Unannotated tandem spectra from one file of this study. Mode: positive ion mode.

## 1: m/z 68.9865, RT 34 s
42.0335[324],49.9893[1000]

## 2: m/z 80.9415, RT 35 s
41.0391[1000],46.9681[367],50.9882[410],
62.9639[33],62.9823[245],66.0458[133]

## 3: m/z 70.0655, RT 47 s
41.9887[187],42.0324[53],42.9849[66],
43.0541[227],43.9550[177],51.9857[189],
68.0467[200],70.0657[1000]

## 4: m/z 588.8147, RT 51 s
106.9492[88],122.9234[59],124.9197[123],
170.9276[57],193.0305[72],193.0788[76],
214.9149[199],220.9266[53],224.9193[38],
236.9085[35],288.9208[143],290.9366[74],
322.8654[49],336.9071[81],338.8971[50],
344.8731[1000],350.8896[29],368.9849[62],
373.0244[52],384.8295[61],384.9590[183],
385.0532[43],429.8513[36],452.8552[46],
452.9210[29],452.9948[86],453.1074[65],
453.1497[37],458.8564[381],459.8554[137],
474.8342[593],475.8206[62],475.8433[38],
520.8184[120],521.9626[34],542.8086[112]

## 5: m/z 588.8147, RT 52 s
140.9148[155],180.8903[207],214.9145[301],
226.9484[529],226.9872[73],288.9180[253],
306.8889[214],316.8653[419],322.8607[80],
336.9039[229],336.9402[22],338.9469[516],
344.8773[1000],345.8843[116],366.8638[217],
368.8743[34],384.8466[211],384.8662[159],
385.0018[116],390.8832[138],407.9867[73],
420.9921[52],437.0097[277],452.8477[93],
452.9493[355],453.0098[37],458.8180[293],
458.8522[235],474.8238[161],509.5866[75],
520.8229[343],520.9457[76],521.7874[57],
543.0590[231],588.8083[387]

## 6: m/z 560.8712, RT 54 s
80.9472[451],91.9796[153],98.9180[292],
112.8954[734],114.8951[122],220.9269[288],
226.9506[193],238.8388[221],240.8337[277],
249.7368[193],288.9174[1000],293.9071[143],
298.8080[482],304.8277[202],314.8457[149],
316.8606[191],316.9229[241],318.8741[160],
320.8170[247],326.0077[391],328.8828[166],
356.7702[148],356.8153[209],366.7909[130],
376.7625[166],376.8275[190],376.9764[131],
388.7687[118],424.7556[258],432.8416[150],
434.9472[182],446.7549[255],454.7294[126],
466.8956[211],492.7235[212],500.7666[268]

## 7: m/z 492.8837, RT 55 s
80.9469[157],112.8939[1000],114.8957[455],
115.0223[43],136.0728[163],177.0601[257],
186.9104[165],202.8860[120],212.8404[160],
230.8136[945],238.8549[375],240.8555[82],
283.0637[566],288.9203[432],324.1565[557],
328.8399[603],330.8276[173],331.1308[747],
415.8197[234],418.9830[885],434.9494[264]

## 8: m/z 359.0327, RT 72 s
96.9202[35],112.8960[47],114.8872[21],
132.0011[47],134.0143[61],135.0019[1000],
154.0781[49],175.0434[49],197.9725[67],
199.9916[66],205.0231[127],253.0459[38],
255.0242[31],268.9851[57],269.0466[148],
271.0553[44],300.9549[82],301.0369[65],
313.0326[36],315.0566[36],359.0357[258]

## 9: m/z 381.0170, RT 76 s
80.9475[57],112.8983[17],125.0154[25],
126.9744[47],128.9515[52],134.9987[9],
150.9726[32],164.0281[46],165.9802[38],
185.9614[24],186.9161[23],191.0738[30],
198.1290[7],199.9905[121],204.0231[14],
205.0832[18],206.8927[13],214.2126[13],
228.0072[8],244.8652[26],255.0257[50],
262.8374[30],269.0399[22],271.0791[10],
301.1409[29],306.9821[16],323.0201[46],
335.0230[58],337.0383[44],381.0170[1000]

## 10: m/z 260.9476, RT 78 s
80.9461[200],134.0172[503],135.0004[1000],
135.0507[22],202.8856[274],203.0742[212]

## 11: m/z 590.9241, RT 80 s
96.9222[136],135.0002[110],150.9785[64],
160.0349[281],162.0456[119],178.0242[208],
194.0197[101],268.8638[147],268.9521[75],
270.7971[72],270.9764[143],297.0204[69],
299.1073[104],310.9520[110],330.0041[113],
336.8648[72],353.0303[61],357.0481[107],
359.9228[63],360.8766[60],362.0711[155],
396.9907[183],401.9143[58],405.0737[80],
418.0480[99],418.8424[119],425.8838[62],
434.1324[76],454.9535[1000],455.0704[113],
463.0466[107],464.9741[458],478.0265[80],
496.9130[66],522.9376[731],532.9631[254]

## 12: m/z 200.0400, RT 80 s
57.0715[308],62.9817[235],70.0651[181],
82.9468[161],84.9620[787],85.0140[24],
112.1144[250],135.9182[24],140.0650[76],
156.0750[244],200.0396[1000]

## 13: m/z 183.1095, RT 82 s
72.0826[1000],96.0807[549],135.0428[124],
137.0361[129],137.0669[60]

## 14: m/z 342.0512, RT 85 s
80.9478[445],82.9433[424],86.0327[187],
104.9915[247],114.0642[618],115.0671[349],
117.0635[162],152.0751[84],162.0486[1000],
164.0243[544],164.9271[205],165.9862[243],
174.0110[121],175.0065[159],179.9445[115],
186.9105[438],191.0400[368],193.9160[89],
195.9967[87],198.9406[76],221.9998[528],
222.0250[251],223.0027[490],226.0054[204],
227.0007[634],277.9404[69],281.1828[163],
282.0029[80],283.0668[85],284.9855[217],
296.9847[134],306.0075[172],306.0407[80],
312.0122[153],324.0565[99],324.0888[246]

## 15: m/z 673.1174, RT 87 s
199.9876[10],247.0676[8],315.0786[194],
316.0826[17],337.0602[290],338.0592[15],
359.0407[12],375.0107[6],381.0250[116],
673.1150[1000]

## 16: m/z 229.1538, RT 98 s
58.0634[123],59.0713[27],60.0791[198],
70.0631[1000],124.0727[110],132.0649[38],
142.0831[651],229.1513[895]

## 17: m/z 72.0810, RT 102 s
42.0282[443],44.0438[35],53.0323[49],
55.0478[530],56.0430[371],57.0510[1000]

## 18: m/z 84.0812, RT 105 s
41.0299[268],42.0253[315],43.0331[121],
44.0407[72],53.0292[35],54.0240[64],
55.0445[286],56.0398[1000],57.0600[136],
65.0274[50],67.0311[32],67.0438[212],
68.0387[277],69.0467[427],82.0540[114]

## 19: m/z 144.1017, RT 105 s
42.0255[82],44.0408[44],55.0443[55],
57.0240[28],58.0555[629],59.0637[120],
70.0542[96],72.0690[27],81.0587[51],
84.0696[1000],85.0162[53],98.0843[765],
102.0433[76],129.0660[33]

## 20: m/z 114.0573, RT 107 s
41.0300[63],42.0248[92],43.0196[52],
43.0325[37],43.0450[23],44.0405[612],
45.0341[35],53.0295[31],55.0444[60],
56.0395[1000],57.0467[29],58.0187[129],
58.0538[34],59.0028[299],59.0269[55],
60.0343[185],68.0383[36],70.0182[58],
70.0539[23],72.0711[33],86.0480[140],
96.0343[33],96.0689[42],97.0751[29]

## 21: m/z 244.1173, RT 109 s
45.0248[49],55.0452[93],59.0374[66],
69.0223[127],70.0548[76],71.0386[76],
72.0703[343],81.0207[99],82.0535[157],
84.0335[144],84.0688[134],94.0518[67],
95.0362[50],96.0324[108],97.0162[1000],
97.0524[47],97.0890[77],99.0297[105],
100.0625[53],110.0471[48],110.0840[125],
112.0272[747],113.0683[57],126.0739[69],
132.0655[63],142.0374[86],143.0430[353],
150.0762[339],154.0705[281],156.0899[114],
168.0886[121],170.1081[57],180.0929[142],
196.0805[57],198.0969[733],199.0993[49]

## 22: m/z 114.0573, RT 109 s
41.0298[177],42.0247[108],42.0328[53],
43.0084[39],43.0204[202],44.0037[20],
44.0407[1000],55.0464[36],56.0391[781],
58.0188[188],58.9862[29],59.0025[117],
60.0336[257],65.9544[31],68.0386[228],
69.0452[21],70.0542[106],71.0557[27],
73.0296[24],81.0586[57],82.0536[81],
86.0481[181],96.0689[127],99.0301[81],
114.0535[71]

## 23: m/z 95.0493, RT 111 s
41.0299[62],51.0134[301],55.0078[35],
65.0280[41],67.0437[50],77.0274[1000]

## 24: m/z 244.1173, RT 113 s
40.9529[108],43.0100[105],45.0256[98],
55.0081[161],56.0394[128],69.0251[166],
70.0559[221],72.0707[474],81.0237[178],
82.0555[94],84.0319[121],84.0693[291],
95.0737[119],97.0168[729],97.0906[139],
98.0842[94],99.0316[110],102.0809[70],
110.0479[165],110.0833[249],112.0275[1000],
112.0631[137],124.0611[117],125.0342[80],
134.0830[140],138.0409[341],138.0799[128],
143.0443[479],150.0781[245],154.0729[346],
156.0514[101],162.0763[95],168.0856[298],
180.0885[315],196.0839[155],198.0977[760]

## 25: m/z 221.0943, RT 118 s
56.0399[1000],61.0002[411],62.9727[40],
74.0496[195],76.0293[51],77.9524[56],
84.0323[85],84.0691[21],84.9484[100],
99.0447[69],104.0409[659],127.0366[51],
130.0514[68],131.0517[44],132.0328[42],
147.0752[38],148.0617[30],157.0598[27],
158.0436[77],174.9780[25],175.0726[125],
175.9773[29],177.0106[22]

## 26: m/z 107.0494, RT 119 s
51.0138[99],55.0079[112],67.0071[44],
77.0274[1000],78.0335[37],79.0429[156],
81.0233[68],90.0167[24]

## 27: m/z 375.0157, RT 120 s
72.0694[108],81.9478[85],112.8787[46],
132.9722[276],147.0969[81],165.9804[62],
176.0514[101],180.9908[104],184.9664[32],
197.0724[86],206.9122[169],206.9671[1000],
207.9793[132],215.9384[77],219.1491[46],
220.0968[66],236.9838[99],241.9694[78],
245.9804[177],260.9833[64],261.1145[134],
267.1407[38],285.0068[126],288.9866[163],
289.1833[64],303.0715[32],303.9885[52],
304.9802[136],305.0850[121],313.9719[93],
314.9710[107],315.1160[60],316.9890[53],
331.9920[849],357.9615[45],357.9883[69]

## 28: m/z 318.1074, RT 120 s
119.0368[47],123.0308[57],136.0625[310],
137.0323[1000],138.0349[24],147.0325[88],
165.0407[272],182.0665[97]

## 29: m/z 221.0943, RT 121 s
56.0404[1000],60.9483[40],61.0017[377],
74.0498[198],82.0542[65],84.9481[34],
99.0440[126],104.0413[335],120.0385[56],
132.0316[63],132.9688[22],148.0582[55],
158.0442[49],174.0802[41],174.9771[176],
175.0745[34],176.0573[28]

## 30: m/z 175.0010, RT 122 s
55.0460[60],60.0466[188],61.0009[51],
70.0558[1000],71.0375[38],72.0712[130],
84.0692[101],85.0642[50],97.0620[73],
98.9709[42],104.9656[120],116.0590[129],
128.9663[28],130.0543[126],131.9760[99],
141.0549[59],156.9688[25],158.0418[48],
160.0587[48]

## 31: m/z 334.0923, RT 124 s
75.0449[109],85.0195[82],95.0000[152],
110.0091[62],113.0106[265],118.0385[50],
120.0670[67],136.0254[98],142.9236[76],
143.0166[273],156.1286[55],168.0480[84],
172.0052[144],172.0288[350],173.0349[85],
180.8791[142],188.0517[111],201.0496[522],
203.0512[52],206.0366[105],206.0610[233],
214.0374[1000],214.0784[152],226.0374[62],
227.0451[51],236.0595[164],242.0875[95],
244.0492[126],254.0694[257],272.0773[177],
273.0865[68],286.0775[53],288.0406[95],
288.1203[57],298.0558[127],316.0673[457]

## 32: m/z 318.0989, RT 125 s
60.0719[33],123.0317[106],136.0640[188],
137.0349[1000],147.0322[66],148.9941[31],
150.0755[35],160.0066[28],164.9066[29],
165.0430[397],182.0703[183],195.0587[28],
198.0824[24],256.0381[34],258.1057[31],
275.1505[30]

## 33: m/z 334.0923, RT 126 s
40.9547[48],52.9909[117],83.0014[120],
94.9997[39],103.0474[42],127.0106[182],
143.0197[598],154.9993[39],162.0318[35],
162.9824[102],164.9062[44],171.9984[45],
172.0301[392],180.8824[136],186.8995[52],
188.0537[88],200.9779[66],201.0493[856],
202.0557[61],203.0363[214],206.0666[95],
214.0352[1000],229.0222[95],236.0627[57],
239.1076[56],242.0865[256],244.0531[86],
251.0355[83],254.0697[282],256.1544[104],
272.0765[72],287.0813[60],289.1089[36],
290.0878[315],298.0567[224],316.0740[260]

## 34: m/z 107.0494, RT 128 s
51.0148[276],55.0098[236],63.0120[41],
77.0291[1000],79.0453[114],81.0216[61]

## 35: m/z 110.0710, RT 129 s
41.0315[46],43.0220[36],51.0160[31],
54.0271[26],55.0219[1000],56.0065[29],
56.0425[889],66.0257[234],67.0342[57],
67.0448[57],68.9736[94],69.0368[26],
80.0443[50],81.0351[154],82.0316[92],
82.0432[215],82.0556[130],83.0514[949],
93.0357[413],94.0184[41],95.0327[23]

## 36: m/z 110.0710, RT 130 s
41.0328[46],43.0116[33],54.0262[25],
55.0220[924],56.0047[53],56.0422[982],
56.0706[24],66.0254[151],67.0330[110],
68.0417[48],69.0376[22],80.0409[37],
81.0361[112],82.0323[75],82.0444[143],
82.9684[23],83.0517[1000],93.0356[505],
94.0206[86],94.0540[21],95.0343[73]

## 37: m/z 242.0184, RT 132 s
56.9552[575],58.0571[428],59.0577[104],
85.0742[641],86.0839[268],96.0793[182],
97.0166[442],110.0607[65],110.1075[108],
126.0809[226],129.0956[207],139.9491[41],
153.9804[219],156.0666[132],156.0840[27],
178.0332[56],195.0877[287],197.0860[1000]

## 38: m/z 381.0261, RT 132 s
62.9711[41],80.9370[61],103.0016[106],
124.0272[62],126.9636[149],131.9916[80],
155.9847[46],170.0201[43],176.0535[63],
177.0480[40],189.0313[53],192.0216[99],
199.9782[1000],222.9838[65],225.9919[81],
226.0235[54],228.0015[43],229.9689[82],
239.9924[61],249.9620[46],255.0199[458],
256.0686[50],268.1520[57],269.0330[75],
290.9142[78],292.0193[72],309.0273[135],
314.0694[48],320.9875[59],321.0629[121],
323.0093[482],323.1115[109],323.3288[49],
324.0136[61],335.0048[435],337.0237[663]

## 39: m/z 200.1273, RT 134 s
43.0460[43],45.0258[33],57.0253[120],
67.0453[55],69.0457[104],69.0601[86],
70.0558[62],71.0399[253],72.0713[65],
81.0235[55],82.0590[27],84.0701[50],
86.0871[334],87.0578[65],88.0665[33],
95.0389[356],98.0472[40],100.0647[41],
100.1000[94],106.0553[39],112.0643[87],
113.0477[144],114.0426[40],136.0991[324],
138.0931[36],138.1193[30],140.0439[25],
140.0629[40],140.0950[1000],142.0739[81],
154.0584[104],154.1495[123],156.0637[54],
157.0691[39],164.0963[167],182.1057[396]

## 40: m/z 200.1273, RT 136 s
41.0305[74],44.0422[64],57.0257[42],
58.0574[43],67.0456[120],68.0405[49],
68.9732[111],70.0551[87],71.0384[51],
71.0777[69],72.0707[69],84.0704[88],
85.0187[54],85.0769[66],86.0859[204],
88.0651[127],94.0029[43],95.0394[231],
96.0710[48],108.0693[76],110.0684[96],
110.0848[51],112.0633[44],113.0495[228],
126.0811[65],126.9611[48],131.9971[45],
136.0993[121],140.0959[1000],154.0126[65],
154.0579[51],154.1067[82],154.1443[112],
157.0500[69],164.0965[62],182.1052[425]

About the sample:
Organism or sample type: Homo sapiens
Mass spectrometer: 6545 Q-TOF LC/MS
Study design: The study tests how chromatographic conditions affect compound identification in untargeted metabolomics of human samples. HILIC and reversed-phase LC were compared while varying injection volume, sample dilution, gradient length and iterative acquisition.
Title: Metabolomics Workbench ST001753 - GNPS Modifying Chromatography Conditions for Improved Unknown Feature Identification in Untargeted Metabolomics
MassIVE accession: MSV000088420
